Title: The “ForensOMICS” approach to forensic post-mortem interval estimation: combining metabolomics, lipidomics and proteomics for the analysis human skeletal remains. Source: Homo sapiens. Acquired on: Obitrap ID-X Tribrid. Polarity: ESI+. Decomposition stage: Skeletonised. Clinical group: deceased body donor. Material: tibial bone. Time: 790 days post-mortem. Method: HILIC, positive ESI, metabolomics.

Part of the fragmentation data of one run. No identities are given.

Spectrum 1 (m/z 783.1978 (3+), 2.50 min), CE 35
m/z | Relative intensity
---: | ---:
173.4623 | 100
177.1111 | 15
783.1885 | 11
877.5364 | 11
1365.9554 | 10
1476.5005 | 9
1122.6744 | 9
951.5765 | 9
1588.4447 | 9
341.3391 | 9
1539.1809 | 8
405.2023 | 8
1360.7349 | 8
383.3590 | 8
198.9868 | 7
421.4401 | 7
290.0867 | 7
685.4882 | 7

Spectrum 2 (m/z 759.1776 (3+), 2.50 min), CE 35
m/z | Relative intensity
---: | ---:
173.4617 | 100
524.6034 | 14
759.1761 | 12
1490.6184 | 12
1061.1973 | 12
955.1596 | 12
1313.7996 | 12
177.1117 | 11
280.2402 | 11
206.7763 | 11
216.3512 | 10
355.0696 | 10
220.0459 | 9
223.9587 | 9

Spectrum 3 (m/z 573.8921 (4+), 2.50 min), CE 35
m/z | Relative intensity
---: | ---:
173.4568 | 100
173.4662 | 49
177.1116 | 30
1917.0277 | 26
956.2744 | 16
307.1155 | 16
342.0113 | 15
687.2823 | 14
201.3892 | 14
189.2257 | 13
186.5931 | 12
178.0557 | 12

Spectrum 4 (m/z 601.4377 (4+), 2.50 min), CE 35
m/z | Relative intensity
---: | ---:
177.1107 | 100
173.4587 | 68
1598.1031 | 57
211.8586 | 56
223.2680 | 55
270.2465 | 54
1171.4874 | 53
1816.3848 | 53
1345.7408 | 52
935.7999 | 49
1224.9603 | 49
208.7410 | 42
202.6061 | 41
180.2867 | 36

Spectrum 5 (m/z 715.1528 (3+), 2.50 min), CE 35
m/z | Relative intensity
---: | ---:
173.4587 | 100
177.1112 | 22
221.1369 | 11
1527.9524 | 11
1185.5983 | 10
526.0224 | 9
509.9185 | 9
532.8862 | 9
264.0413 | 8
221.6756 | 7
319.2803 | 7
357.3360 | 7
336.4439 | 7
164.4149 | 7
166.3817 | 6

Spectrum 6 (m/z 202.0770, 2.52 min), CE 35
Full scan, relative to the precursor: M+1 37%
m/z | Relative intensity
---: | ---:
202.0767 | 100
102.0905 | 4
165.1926 | 3
136.9264 | 3
146.9324 | 3
136.0763 | 3

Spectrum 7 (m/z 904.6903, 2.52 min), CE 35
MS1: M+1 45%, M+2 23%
m/z | Relative intensity
---: | ---:
133.0851 | 100
177.1116 | 86
658.4401 | 66
805.3647 | 59
563.4886 | 58
226.7387 | 53
152.8026 | 51
189.1772 | 51
232.8818 | 50
195.0799 | 48
200.8326 | 46
138.0993 | 42
123.0431 | 40
124.9551 | 35
97.0229 | 32
101.9830 | 31

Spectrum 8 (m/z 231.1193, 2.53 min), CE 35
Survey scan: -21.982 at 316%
m/z | Relative intensity
---: | ---:
231.1193 | 100
98.0594 | 8
225.8837 | 8
185.8983 | 7
55.9890 | 7
121.9973 | 7
124.0754 | 7
119.9599 | 6

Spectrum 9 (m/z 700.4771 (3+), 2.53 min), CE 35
m/z | Relative intensity
---: | ---:
173.4569 | 100
173.4663 | 40
683.5288 | 32
177.1110 | 25
1003.0955 | 21
1356.3298 | 17
847.4835 | 16
981.4465 | 14
311.4974 | 14
788.5058 | 14
1128.9105 | 14
800.7492 | 14
465.8796 | 13
1098.8032 | 13
428.1218 | 13
650.7740 | 12
281.8974 | 12
220.6107 | 12

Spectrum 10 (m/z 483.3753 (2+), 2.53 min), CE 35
m/z | Relative intensity
---: | ---:
133.0851 | 100
177.1115 | 50
147.3643 | 46
283.1732 | 45
147.3554 | 43
173.4624 | 39
147.3451 | 34
517.3283 | 33
659.6389 | 30
654.1937 | 29
643.3696 | 29
147.3353 | 27
210.7632 | 25
354.0670 | 25
221.1376 | 25
378.7592 | 25
340.2085 | 24
313.5877 | 24

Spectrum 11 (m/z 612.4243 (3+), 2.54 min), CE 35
m/z | Relative intensity
---: | ---:
173.4559 | 100
173.4655 | 83
595.4750 | 76
1304.2938 | 24
595.3440 | 24
219.3875 | 23
221.1371 | 22
177.1112 | 22
184.4379 | 22
270.2587 | 22
658.2618 | 20
199.1245 | 20
468.7952 | 20
570.5475 | 19
377.1552 | 19
773.5318 | 19
216.4716 | 19
207.4432 | 18

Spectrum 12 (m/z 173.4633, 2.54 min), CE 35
m/z | Relative intensity
---: | ---:
147.3624 | 100
173.4617 | 81
147.3531 | 71
147.3441 | 70
147.3709 | 63
147.3795 | 37
73.2895 | 36
64.9588 | 36
71.3137 | 35
131.2993 | 33
57.7570 | 33
54.8481 | 33
112.9993 | 31
101.6070 | 30

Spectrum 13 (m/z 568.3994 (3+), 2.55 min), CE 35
m/z | Relative intensity
---: | ---:
173.4612 | 100
177.1115 | 42
551.4499 | 40
894.5989 | 38
1416.5177 | 35
283.1736 | 35
1433.1964 | 35
572.3828 | 32
329.7381 | 31
257.8686 | 29
231.1094 | 29
471.4382 | 29
185.9472 | 28
304.1274 | 28
344.3571 | 28
1230.8770 | 28
826.3948 | 27
501.9135 | 27

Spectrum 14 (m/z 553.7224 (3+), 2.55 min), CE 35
m/z | Relative intensity
---: | ---:
173.4565 | 100
173.4660 | 57
355.0695 | 29
177.1114 | 25
371.1000 | 24
243.1505 | 18
313.3086 | 18
685.6910 | 15
778.9686 | 15
1244.6644 | 15
243.0914 | 15
710.0096 | 14
388.5413 | 13
285.0091 | 13
187.0293 | 13
202.4163 | 12
455.2963 | 12
171.2868 | 12

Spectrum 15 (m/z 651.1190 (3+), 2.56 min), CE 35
m/z | Relative intensity
---: | ---:
173.4644 | 100
352.2225 | 77
173.4560 | 64
458.4942 | 63
257.6235 | 59
488.7854 | 59
375.1247 | 58
251.2983 | 57
206.4563 | 49
185.0376 | 48
154.9227 | 47

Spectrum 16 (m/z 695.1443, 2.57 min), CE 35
m/z | Relative intensity
---: | ---:
89.0591 | 100
133.0854 | 51
99.0094 | 33
385.1361 | 33
350.1658 | 32
482.1031 | 32
122.9910 | 29
187.1329 | 29
255.8878 | 27
94.1321 | 27
224.9305 | 27
172.7867 | 26

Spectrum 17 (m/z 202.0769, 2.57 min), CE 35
m/z | Relative intensity
---: | ---:
202.0767 | 100
58.0647 | 5
143.0723 | 4
102.0906 | 4

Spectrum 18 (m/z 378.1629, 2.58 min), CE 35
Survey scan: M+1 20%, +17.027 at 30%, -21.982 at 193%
m/z | Relative intensity
---: | ---:
378.1628 | 100
250.1516 | 8
281.1094 | 7
336.8122 | 7
73.0280 | 7
72.9779 | 7
177.7843 | 6
257.9824 | 6
93.0004 | 6
254.2762 | 6
207.8239 | 6
207.7600 | 6

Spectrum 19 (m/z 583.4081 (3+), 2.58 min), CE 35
m/z | Relative intensity
---: | ---:
173.4616 | 100
538.5370 | 38
177.1111 | 30
1533.8474 | 28
617.4293 | 28
359.1830 | 28
331.1904 | 27
1434.6108 | 26
453.5331 | 24
319.0726 | 23
232.0920 | 23
179.2698 | 22
285.1433 | 22
204.5744 | 21
256.1628 | 21
148.4268 | 19

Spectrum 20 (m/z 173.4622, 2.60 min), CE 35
m/z | Relative intensity
---: | ---:
70.0647 | 100
55.0539 | 93
100.0751 | 61
116.0699 | 44
86.0595 | 42
141.0966 | 31
113.0703 | 31
130.1024 | 30
114.0545 | 30
130.1192 | 26
155.0235 | 26

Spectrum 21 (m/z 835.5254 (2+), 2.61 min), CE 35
m/z | Relative intensity
---: | ---:
467.2847 | 100
326.2061 | 85
736.4578 | 75
835.5245 | 68
651.4049 | 66
368.2172 | 54
255.1329 | 44
566.3519 | 34
411.2590 | 29
227.1378 | 29
837.5291 | 24
412.2625 | 23
327.2093 | 19
453.2695 | 19
199.1432 | 18
425.2752 | 17
724.4472 | 16
468.2872 | 14

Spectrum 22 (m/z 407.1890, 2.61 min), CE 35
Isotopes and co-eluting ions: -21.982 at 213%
m/z | Relative intensity
---: | ---:
407.1894 | 100
99.0060 | 7
280.1260 | 7
331.9684 | 7
339.2440 | 6
158.0339 | 6
173.8904 | 6
382.8487 | 6
311.3641 | 6
162.1662 | 6

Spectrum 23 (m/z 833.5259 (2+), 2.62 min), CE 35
m/z | Relative intensity
---: | ---:
326.2059 | 100
411.2590 | 79
835.5233 | 77
467.2844 | 56
722.4410 | 53
651.4045 | 46
736.4565 | 35
227.1379 | 32
368.2171 | 29
453.2693 | 28
255.1328 | 24
566.3519 | 22
199.1432 | 22
510.3265 | 19
312.1904 | 17
836.5259 | 16
425.2746 | 14
595.3778 | 13

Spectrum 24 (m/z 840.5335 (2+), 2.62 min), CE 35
m/z | Relative intensity
---: | ---:
326.2059 | 100
467.2847 | 74
411.2591 | 73
849.5394 | 73
722.4416 | 67
665.4205 | 45
750.4726 | 42
227.1379 | 34
255.1327 | 33
368.2172 | 32
199.1431 | 25
580.3677 | 23
850.5423 | 17
797.4725 | 14
510.3258 | 11
595.3788 | 11
623.3730 | 11
425.2744 | 9

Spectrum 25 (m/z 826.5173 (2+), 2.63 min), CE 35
m/z | Relative intensity
---: | ---:
326.2061 | 100
821.5084 | 96
411.2593 | 91
722.4417 | 85
651.4048 | 50
453.2696 | 46
736.4568 | 45
467.2846 | 43
227.1380 | 38
368.2173 | 31
312.1906 | 29
199.1434 | 28
255.1329 | 27
566.3522 | 25
822.5109 | 17
797.4728 | 17
723.4442 | 15
496.3115 | 15

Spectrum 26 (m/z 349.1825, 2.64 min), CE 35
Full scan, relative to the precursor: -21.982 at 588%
m/z | Relative intensity
---: | ---:
70.0649 | 100
166.0789 | 77
67.9183 | 74
197.2475 | 74
97.8816 | 73
331.1737 | 70
132.0456 | 67
73.8891 | 67

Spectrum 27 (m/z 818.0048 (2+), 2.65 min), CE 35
m/z | Relative intensity
---: | ---:
326.2060 | 100
411.2592 | 85
821.5089 | 70
651.4050 | 60
722.4420 | 57
467.2850 | 57
736.4579 | 47
368.2168 | 32
227.1380 | 30
199.1432 | 25
453.2695 | 23
173.4634 | 21
312.1904 | 19
255.1331 | 17
566.3511 | 16
623.3737 | 13
737.4614 | 12
412.2629 | 12

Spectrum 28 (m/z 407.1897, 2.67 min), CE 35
m/z | Relative intensity
---: | ---:
407.1894 | 100
66.0112 | 42
171.8053 | 38
356.7833 | 38
368.7715 | 36
133.8338 | 35
199.0992 | 34
194.9108 | 32
252.1350 | 31

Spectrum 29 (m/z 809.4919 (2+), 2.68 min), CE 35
m/z | Relative intensity
---: | ---:
326.2062 | 100
411.2593 | 69
467.2853 | 55
821.5098 | 35
722.4426 | 35
651.4062 | 30
736.4599 | 29
173.4593 | 25
147.3611 | 25
227.1380 | 24
255.1324 | 24
147.3702 | 21
147.3422 | 19
566.3493 | 18
147.3344 | 16
414.1876 | 16
147.3516 | 16
312.1899 | 15

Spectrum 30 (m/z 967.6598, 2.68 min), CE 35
m/z | Relative intensity
---: | ---:
133.0848 | 100
551.0214 | 91
340.8372 | 87
183.8382 | 83
136.1563 | 78
115.9964 | 68
135.9701 | 65
144.0294 | 65
115.1287 | 62
114.8750 | 48

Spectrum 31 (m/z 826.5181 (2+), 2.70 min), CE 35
m/z | Relative intensity
---: | ---:
326.2060 | 100
411.2590 | 78
821.5073 | 65
467.2844 | 61
722.4402 | 55
736.4562 | 47
651.4039 | 44
227.1380 | 27
368.2169 | 23
566.3519 | 22
199.1433 | 22
255.1328 | 18
822.5089 | 16
623.3732 | 12
797.4725 | 12
425.2747 | 12
496.3115 | 11
453.2689 | 11

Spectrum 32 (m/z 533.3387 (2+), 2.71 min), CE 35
m/z | Relative intensity
---: | ---:
133.0852 | 100
177.1112 | 53
221.1373 | 29
199.1242 | 19
243.1505 | 11
283.1744 | 10
516.3100 | 8
265.1635 | 8
102.0669 | 8
784.4862 | 8
524.8270 | 7
679.4070 | 7
397.2427 | 7
872.5388 | 7
117.0903 | 7
828.5139 | 6
131.0694 | 6
767.4625 | 6

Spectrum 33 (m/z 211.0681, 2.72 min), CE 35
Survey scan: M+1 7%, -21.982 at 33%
m/z | Relative intensity
---: | ---:
211.0682 | 100
70.0646 | 45
160.0652 | 22
63.0186 | 16
60.0030 | 16

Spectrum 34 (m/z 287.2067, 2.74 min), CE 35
m/z | Relative intensity
---: | ---:
98.0595 | 100
197.1272 | 99
160.9838 | 58
254.8140 | 52
166.0996 | 48
115.0868 | 48
267.8689 | 46

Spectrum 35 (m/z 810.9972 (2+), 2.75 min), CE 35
m/z | Relative intensity
---: | ---:
326.2060 | 100
722.4410 | 80
411.2592 | 71
807.4940 | 56
453.2699 | 36
147.3657 | 28
147.3567 | 28
637.3898 | 26
552.3376 | 26
173.4590 | 25
199.1430 | 24
467.2835 | 22
354.2009 | 21
368.2183 | 20
821.5082 | 20
312.1902 | 20
651.4033 | 20
874.5670 | 18

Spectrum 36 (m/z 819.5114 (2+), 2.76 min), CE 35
m/z | Relative intensity
---: | ---:
173.4619 | 100
326.2050 | 38
821.5734 | 26
411.2589 | 25
177.1115 | 22
1297.9628 | 21
186.8872 | 20
519.6281 | 20
138.0291 | 19
455.2761 | 19
327.2098 | 19
296.9959 | 18
241.4308 | 18
528.6826 | 18
233.0025 | 17
151.4769 | 16
347.3709 | 16
226.9944 | 16

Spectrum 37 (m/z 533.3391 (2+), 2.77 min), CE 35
m/z | Relative intensity
---: | ---:
133.0852 | 100
173.4574 | 49
177.1112 | 44
221.1374 | 32
173.4665 | 14
199.1245 | 13
740.4666 | 10
872.5344 | 10
283.1745 | 9
309.1891 | 9
238.1154 | 7
436.7101 | 7
516.3109 | 7
265.1636 | 7
872.3754 | 7
286.0905 | 7
117.0905 | 6
190.5207 | 6

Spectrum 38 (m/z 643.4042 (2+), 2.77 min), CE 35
m/z | Relative intensity
---: | ---:
133.0852 | 100
177.1113 | 39
221.1373 | 26
199.1243 | 16
134.0886 | 14
221.6388 | 10
1005.6220 | 10
961.5991 | 9
1049.6442 | 9
635.3890 | 9
175.0955 | 9
353.2161 | 9
229.6510 | 9
283.1746 | 8
173.4633 | 7
178.1147 | 7
265.1633 | 7
635.8929 | 7

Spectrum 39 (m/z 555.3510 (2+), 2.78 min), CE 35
m/z | Relative intensity
---: | ---:
133.0852 | 100
177.1112 | 92
173.4578 | 65
221.1373 | 31
476.3636 | 23
462.2629 | 22
478.1279 | 21
272.1773 | 21
308.2616 | 21
313.9041 | 20
371.0567 | 20
294.4951 | 20
371.2245 | 19
148.8629 | 18
240.9581 | 18
180.2297 | 17
140.8585 | 17
177.9064 | 17

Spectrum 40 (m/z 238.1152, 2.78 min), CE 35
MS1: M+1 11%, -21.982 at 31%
m/z | Relative intensity
---: | ---:
238.1152 | 100
208.7728 | 8
229.0370 | 8
65.0616 | 6

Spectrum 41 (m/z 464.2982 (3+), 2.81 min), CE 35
m/z | Relative intensity
---: | ---:
133.0852 | 100
177.1112 | 49
173.4607 | 41
221.1375 | 30
447.4035 | 25
199.1244 | 17
155.0980 | 14
283.1736 | 11
547.3291 | 9
353.2154 | 7
131.0696 | 7
175.0953 | 7
327.1998 | 6
635.3824 | 6
173.4675 | 6
591.3557 | 6
124.0798 | 6
159.1008 | 6

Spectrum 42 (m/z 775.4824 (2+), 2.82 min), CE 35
m/z | Relative intensity
---: | ---:
133.0851 | 100
177.1115 | 48
173.4619 | 34
221.1370 | 23
1493.8529 | 15
355.0679 | 13
485.2953 | 12
1235.1664 | 12
1312.7927 | 12
767.4770 | 11
309.1908 | 11
199.1231 | 11
1357.8298 | 11
421.9653 | 11
566.2421 | 10
212.9839 | 10
608.4828 | 10
289.6292 | 10

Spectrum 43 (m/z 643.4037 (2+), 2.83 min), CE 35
m/z | Relative intensity
---: | ---:
133.0852 | 100
177.1112 | 36
221.1374 | 30
173.4637 | 26
221.6393 | 14
635.3924 | 13
397.2397 | 11
175.0954 | 11
634.8890 | 11
353.2169 | 11
291.3870 | 10
401.0107 | 10
991.6560 | 10
327.2000 | 10
199.1241 | 10
124.0801 | 9
392.6162 | 9
782.0900 | 9

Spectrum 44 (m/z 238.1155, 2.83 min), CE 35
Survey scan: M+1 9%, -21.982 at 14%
m/z | Relative intensity
---: | ---:
238.1154 | 100
143.1572 | 10
134.1398 | 9
61.0845 | 9
57.9536 | 8

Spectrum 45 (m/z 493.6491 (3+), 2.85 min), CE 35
m/z | Relative intensity
---: | ---:
133.0853 | 100
471.7943 | 59
177.1112 | 51
489.8053 | 50
318.7911 | 47
408.7867 | 36
363.7889 | 33
221.1377 | 28
173.4630 | 28
426.7975 | 26
381.7996 | 24
199.1241 | 19
134.0885 | 18
353.2167 | 18
336.8015 | 16
178.1149 | 14
291.8040 | 11
221.6389 | 11

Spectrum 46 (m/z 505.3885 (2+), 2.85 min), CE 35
m/z | Relative intensity
---: | ---:
133.0853 | 100
362.2220 | 59
177.1112 | 53
173.4627 | 49
147.3669 | 35
147.3595 | 31
221.1373 | 30
476.6938 | 24
147.3481 | 20
199.1249 | 20
286.5968 | 20
207.0725 | 20
184.6715 | 20
192.3260 | 20
173.4548 | 19
165.2730 | 19
169.4131 | 18
219.9876 | 18

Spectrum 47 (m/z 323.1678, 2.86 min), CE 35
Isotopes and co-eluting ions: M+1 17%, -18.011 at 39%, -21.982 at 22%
m/z | Relative intensity
---: | ---:
323.1678 | 100
127.0858 | 9
98.0596 | 8
197.0914 | 8
70.0647 | 7
196.0273 | 4
315.1312 | 4
296.1915 | 4

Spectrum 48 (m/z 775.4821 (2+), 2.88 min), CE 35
m/z | Relative intensity
---: | ---:
133.0852 | 100
177.1113 | 44
221.1374 | 21
766.9722 | 12
199.1244 | 12
243.1500 | 10
173.4558 | 10
353.2161 | 9
767.4686 | 9
1224.7456 | 9
775.4824 | 9
265.1635 | 8
173.4645 | 7
1180.7188 | 7
134.0884 | 7
1251.5502 | 6
1288.4238 | 6
355.0675 | 6

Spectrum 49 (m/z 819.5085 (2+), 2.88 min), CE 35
m/z | Relative intensity
---: | ---:
173.4626 | 100
821.5832 | 33
173.4534 | 15
177.1118 | 14
596.6227 | 10
1200.9729 | 9
1200.0776 | 9
1610.5912 | 9
1037.3843 | 9
933.3214 | 9
339.7984 | 8
221.1375 | 8
313.8585 | 8
428.6132 | 7
182.9743 | 7
137.6797 | 6
155.0371 | 6

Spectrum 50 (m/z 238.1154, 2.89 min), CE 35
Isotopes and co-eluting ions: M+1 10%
m/z | Relative intensity
---: | ---:
238.1154 | 100
197.0520 | 22
140.1018 | 11
60.9223 | 11
178.0584 | 11
228.9731 | 10

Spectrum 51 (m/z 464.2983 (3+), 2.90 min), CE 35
m/z | Relative intensity
---: | ---:
447.4024 | 100
133.0851 | 87
147.3571 | 36
147.3476 | 34
173.4591 | 34
335.1682 | 32
147.3675 | 31
221.1380 | 29
177.1112 | 25
195.1224 | 24
147.3392 | 22
503.1833 | 22
356.1892 | 22
309.8818 | 21
417.7841 | 21
368.3271 | 21
371.8857 | 21
147.3753 | 20

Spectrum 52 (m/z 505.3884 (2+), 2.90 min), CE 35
m/z | Relative intensity
---: | ---:
133.0851 | 100
173.4648 | 85
173.4550 | 56
177.1114 | 25
362.2206 | 21
199.1246 | 20
862.2762 | 18
352.5653 | 17
161.4370 | 15
198.6564 | 15
211.4536 | 15
162.7639 | 13
149.0812 | 13
109.8097 | 13
142.5822 | 13
128.7910 | 12
111.4567 | 12
118.7434 | 12

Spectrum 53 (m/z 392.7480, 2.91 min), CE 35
m/z | Relative intensity
---: | ---:
89.0592 | 100
70.0648 | 88

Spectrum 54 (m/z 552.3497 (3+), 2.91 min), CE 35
m/z | Relative intensity
---: | ---:
177.1114 | 100
221.1376 | 71
199.1240 | 60
173.4658 | 58
173.4551 | 58
221.6392 | 29
243.1497 | 28
243.6524 | 25
679.4154 | 19
415.2511 | 19
178.1145 | 19
920.6434 | 17
313.1536 | 17
275.7209 | 16
212.9034 | 15
169.8477 | 15
283.5684 | 15
280.3302 | 14

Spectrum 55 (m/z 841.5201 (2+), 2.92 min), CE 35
m/z | Relative intensity
---: | ---:
173.4651 | 100
173.4555 | 86
177.1112 | 20
470.1426 | 15
1221.1958 | 14
221.1379 | 14
974.0114 | 13
587.3647 | 13
661.7823 | 13
260.4172 | 13
231.1101 | 12
263.7789 | 12
239.2426 | 11
177.1523 | 10
144.9610 | 10

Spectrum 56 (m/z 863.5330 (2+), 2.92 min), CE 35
m/z | Relative intensity
---: | ---:
173.4572 | 100
173.4668 | 33
177.1111 | 32
221.1369 | 20
1328.5927 | 12
1416.7721 | 11
309.6181 | 10
329.2811 | 10
298.9727 | 10
267.5186 | 10
177.1987 | 10
1311.7576 | 9
183.7342 | 9
244.2073 | 9
306.9312 | 9
169.5164 | 9
211.1564 | 8
219.5264 | 8

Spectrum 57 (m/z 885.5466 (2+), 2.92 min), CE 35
m/z | Relative intensity
---: | ---:
173.4559 | 100
221.1373 | 81
173.4651 | 78
177.1114 | 64
885.5464 | 54
1488.9014 | 44
770.9307 | 40
1301.1133 | 39
1026.1774 | 38
533.5010 | 37
1335.2823 | 36
473.2548 | 35
204.3918 | 34
333.1159 | 34
192.2390 | 34
368.4757 | 34
279.9024 | 33
237.8358 | 32

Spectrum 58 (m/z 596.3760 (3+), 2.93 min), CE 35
m/z | Relative intensity
---: | ---:
177.1112 | 100
173.4604 | 57
147.3482 | 51
221.1376 | 46
147.3576 | 44
147.3405 | 39
199.1240 | 36
1697.3483 | 35
147.3741 | 33
243.6518 | 32
243.1500 | 31
1184.3241 | 31
265.1635 | 30
945.0051 | 30
147.3649 | 30
956.3823 | 29
503.7760 | 28
892.7825 | 28

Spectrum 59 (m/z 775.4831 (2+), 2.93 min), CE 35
m/z | Relative intensity
---: | ---:
133.0852 | 100
173.4619 | 91
177.1113 | 49
221.1378 | 27
775.4863 | 20
309.1906 | 12
199.1247 | 12
767.4658 | 12
173.4521 | 11
355.0689 | 11
229.6505 | 11
1224.7517 | 10
243.1517 | 9
704.6975 | 9
251.6623 | 9
292.2565 | 9
638.2078 | 8
283.1737 | 8

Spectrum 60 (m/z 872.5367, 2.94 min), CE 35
m/z | Relative intensity
---: | ---:
173.4605 | 100
384.9646 | 6
762.5532 | 6
213.6257 | 6
121.1468 | 5
111.5891 | 4
